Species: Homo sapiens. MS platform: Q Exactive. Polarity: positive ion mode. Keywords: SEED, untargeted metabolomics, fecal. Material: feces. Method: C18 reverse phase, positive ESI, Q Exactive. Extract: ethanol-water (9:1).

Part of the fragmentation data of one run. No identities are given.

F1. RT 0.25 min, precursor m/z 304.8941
84.911 14
90.977 35
100.917 3
106.951 7
120.004 4
122.925 25
124.923 4
124.937 4
142.948 4
143.032 7
151.951 12
158.922 10
164.029 7
164.930 38
167.965 8
167.986 14
169.986 61
180.003 16
185.960 11
186.020 4
207.015 7
207.973 2
207.998 4
213.001 100
214.003 16
229.980 2
231.011 8
236.041 4
236.906 2
237.974 2

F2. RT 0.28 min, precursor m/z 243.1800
104.107 100
105.110 6
203.053 13
226.069 5

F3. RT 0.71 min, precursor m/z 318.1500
85.029 24
97.028 6
121.065 22
127.039 7
145.050 12
180.087 6
187.075 6
227.024 4
259.115 100

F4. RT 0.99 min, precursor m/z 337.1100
149.012 3
177.007 3
199.064 32
200.068 3
217.075 46
218.078 5
227.059 18
228.063 2
235.086 6
245.070 100
246.073 11
263.080 11

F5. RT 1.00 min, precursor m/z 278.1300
86.060 5
87.044 6
89.060 3
125.096 5
143.106 4
146.060 2
149.023 9
155.030 3
164.985 5
188.070 5
233.070 5
236.149 8
241.101 2
259.115 100
260.118 16
261.121 3
278.130 13

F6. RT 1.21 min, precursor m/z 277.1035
163.028 1
207.054 1
233.070 1
235.169 1
259.115 11
260.118 1
277.104 100

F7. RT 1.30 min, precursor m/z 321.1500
228.978 2
303.141 100
304.145 16
321.152 65

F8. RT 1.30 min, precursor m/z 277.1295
259.115 100
260.119 13
277.126 92

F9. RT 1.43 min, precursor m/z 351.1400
52.057 1
69.948 1
76.014 1
77.951 1
89.060 1
121.064 1
140.069 1
156.956 1
163.027 1
189.044 1
207.053 1
213.042 1
217.105 8
219.053 1
263.079 2
281.100 1
288.086 1
289.123 1
307.104 3
319.136 13
320.142 1
333.149 4
351.139 100

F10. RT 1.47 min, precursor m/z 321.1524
303.141 100
304.144 15
321.152 67

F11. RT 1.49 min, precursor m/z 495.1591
84.945 1
87.044 2
89.060 41
123.045 1
125.000 13
133.086 22
168.964 2
169.026 9
173.079 3
177.112 3
217.105 11
223.094 1
261.132 7
275.026 2
280.706 1
295.115 2
349.183 34
350.187 5
363.144 1
451.193 22
495.158 100

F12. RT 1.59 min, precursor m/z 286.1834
89.060 100
90.063 33
91.064 29
92.067 2
133.086 28
134.089 15
135.090 21
136.094 2
177.112 4
178.115 2
179.117 5
241.154 2

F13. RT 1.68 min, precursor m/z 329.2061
87.044 3
89.060 100
90.063 36
91.064 4
133.086 38
134.089 25
135.090 4
177.112 5
178.116 6

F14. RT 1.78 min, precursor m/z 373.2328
87.044 4
89.060 100
90.063 31
91.064 3
133.086 40
134.089 22
135.090 3
177.112 6
178.116 6

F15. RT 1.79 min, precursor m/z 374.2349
87.044 4
89.060 100
90.063 29
91.064 18
133.086 37
134.089 18
135.090 15
177.112 5
178.116 3
179.117 4

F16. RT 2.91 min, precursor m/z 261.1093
149.096 1
261.110 100

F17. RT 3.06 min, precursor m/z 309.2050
67.055 15
71.050 23
71.086 14
79.054 15
81.070 28
85.065 17
93.070 22
95.049 17
95.086 25
97.101 18
99.044 70
99.081 24
105.070 14
107.086 30
109.065 20
109.101 25
119.086 21
121.101 20
123.081 40
125.096 35
127.112 15
133.101 15
135.081 18
137.096 19
145.101 15
149.096 21
151.112 14
153.091 14
163.112 19
165.091 19
175.112 14
193.122 22
273.185 40
291.195 79
292.198 19
309.204 100

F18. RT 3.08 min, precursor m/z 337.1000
67.055 2
69.070 2
71.050 2
71.086 2
81.070 3
83.086 2
85.065 2
89.060 2
93.070 4
95.086 4
97.065 2
97.101 2
99.044 3
99.080 2
105.070 1
107.086 3
109.065 2
109.101 2
111.080 1
119.086 2
121.102 2
123.080 2
125.060 1
125.096 3
133.101 2
149.059 1
149.096 2
151.112 2
153.091 1
165.090 2
167.071 5
211.095 1
291.195 2
301.179 2
319.189 3
337.105 100

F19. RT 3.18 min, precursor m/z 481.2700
59.050 5
69.070 3
71.050 3
81.070 7
85.065 4
89.060 10
93.070 6
95.049 4
95.086 8
99.044 7
105.070 4
107.086 8
109.065 3
109.101 6
119.086 5
121.101 7
123.080 5
125.096 10
126.022 6
127.112 5
133.086 7
133.101 6
135.081 3
140.069 4
143.107 4
145.101 4
147.118 5
149.097 4
149.133 3
151.112 3
153.092 3
155.107 4
159.117 5
161.132 5
464.284 5
481.263 100

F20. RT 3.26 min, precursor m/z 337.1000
55.055 28
71.050 34
81.070 55
85.065 38
89.060 38
93.070 56
95.086 64
97.065 33
99.044 43
99.080 34
105.070 32
107.086 73
109.065 57
109.101 39
111.081 33
113.060 46
119.086 34
121.101 36
123.081 45
125.096 67
127.112 28
133.101 38
135.081 33
137.060 44
143.107 29
147.117 30
149.060 41
149.096 35
167.107 41
197.154 100
291.196 32
301.180 34
301.216 32
303.216 35
319.190 40
319.226 48

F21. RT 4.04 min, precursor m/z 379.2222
55.018 3
57.070 2
89.060 5
95.086 2
109.101 3
133.086 3
175.016 100
176.019 7
193.026 28
249.089 32
250.092 3
305.151 9
323.162 5
337.104 3

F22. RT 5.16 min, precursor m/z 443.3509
55.055 28
57.070 52
59.050 23
67.055 32
69.070 63
71.086 34
73.029 58
81.070 81
83.086 49
85.101 27
89.060 54
93.070 34
95.086 100
97.101 39
105.070 26
107.086 41
109.101 81
111.117 27
119.086 31
121.101 47
123.117 37
133.086 30
133.101 44
135.117 39
139.075 26
147.117 27
149.132 29
159.117 22
161.132 28
217.159 23
285.185 24
341.282 36
342.286 30
407.332 27
424.328 56
425.342 73

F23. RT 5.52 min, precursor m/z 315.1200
105.034 16
149.060 100
150.063 10

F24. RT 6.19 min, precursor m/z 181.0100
57.935 3
98.961 10
114.956 3
116.972 100
117.980 3
125.972 6
139.098 3
139.988 93
140.082 4
140.996 17
141.066 3
148.962 3
164.082 5
171.978 3

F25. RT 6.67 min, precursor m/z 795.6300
59.050 14
59.052 4
95.085 5
252.268 8
264.268 100
573.989 5
622.998 6
795.633 11

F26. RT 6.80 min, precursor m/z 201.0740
59.061 1
90.977 40
128.144 4
159.092 1
160.088 3
161.069 3
161.082 1
161.095 1
161.107 1
162.116 1
184.045 3
201.074 100

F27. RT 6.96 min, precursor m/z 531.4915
53.993 1
64.978 2
90.977 46
151.807 2
158.964 26
226.952 25
334.063 2
390.707 2
531.486 100

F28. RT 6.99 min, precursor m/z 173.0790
70.040 2
130.061 100
131.065 4
173.079 77

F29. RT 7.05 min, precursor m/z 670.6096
57.034 2
59.050 5
61.921 2
180.017 2
517.510 3
565.262 3
670.611 100

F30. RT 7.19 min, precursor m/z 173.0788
59.061 2
113.035 2
130.061 100
131.065 5
173.079 76

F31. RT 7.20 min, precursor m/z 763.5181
59.061 37
60.045 10
101.071 100
102.074 3

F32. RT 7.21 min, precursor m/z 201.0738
90.977 66
128.144 3
160.087 2
161.069 2
161.095 2
161.107 1
184.045 3
201.073 100

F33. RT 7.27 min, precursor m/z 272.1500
59.061 1
64.978 1
90.977 3
115.066 1
124.087 4
135.003 7
146.978 1
148.087 4
149.071 5
162.998 9
184.888 1
189.113 1
190.097 1
204.983 1
213.113 2
225.110 1
230.140 43
231.124 24
231.143 4
232.070 13
232.128 1
254.248 2
272.150 100

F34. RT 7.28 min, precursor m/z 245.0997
64.978 1
90.977 12
107.967 32
158.964 1
162.103 1
162.907 3
175.954 1
187.123 1
203.093 1
204.075 2
245.100 100

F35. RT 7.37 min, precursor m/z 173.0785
59.061 2
70.040 2
130.061 100
131.065 5
173.079 81

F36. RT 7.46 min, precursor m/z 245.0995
64.978 1
90.977 10
107.967 29
158.964 1
162.066 1
162.907 2
175.955 1
204.074 1
204.986 1
245.100 100

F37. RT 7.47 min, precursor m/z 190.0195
62.982 7
66.034 4
73.029 4
84.045 4
87.977 83
104.008 100
105.004 36
106.905 4
107.060 16
107.967 3
108.056 4
108.904 6
109.076 3
118.949 3
120.965 2
121.966 9
121.973 3
125.071 12
130.025 3
133.077 3
147.014 3
147.932 3
148.087 15
149.071 7
149.083 8
149.108 4
149.931 4
150.066 4
150.103 5
151.111 3
172.087 15
173.082 8
173.108 3

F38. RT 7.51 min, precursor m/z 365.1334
64.978 1
73.029 2
90.977 25
92.981 1
96.095 1
136.890 1
141.958 1
151.096 2
158.963 8
159.967 2
160.968 1
161.019 1
169.852 1
243.097 2
365.134 100

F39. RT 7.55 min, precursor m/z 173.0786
70.040 2
130.061 100
131.065 5
173.079 84

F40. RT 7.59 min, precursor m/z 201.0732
90.977 57
128.143 3
160.087 2
161.069 1
161.107 1
174.103 1
184.046 2
201.073 100
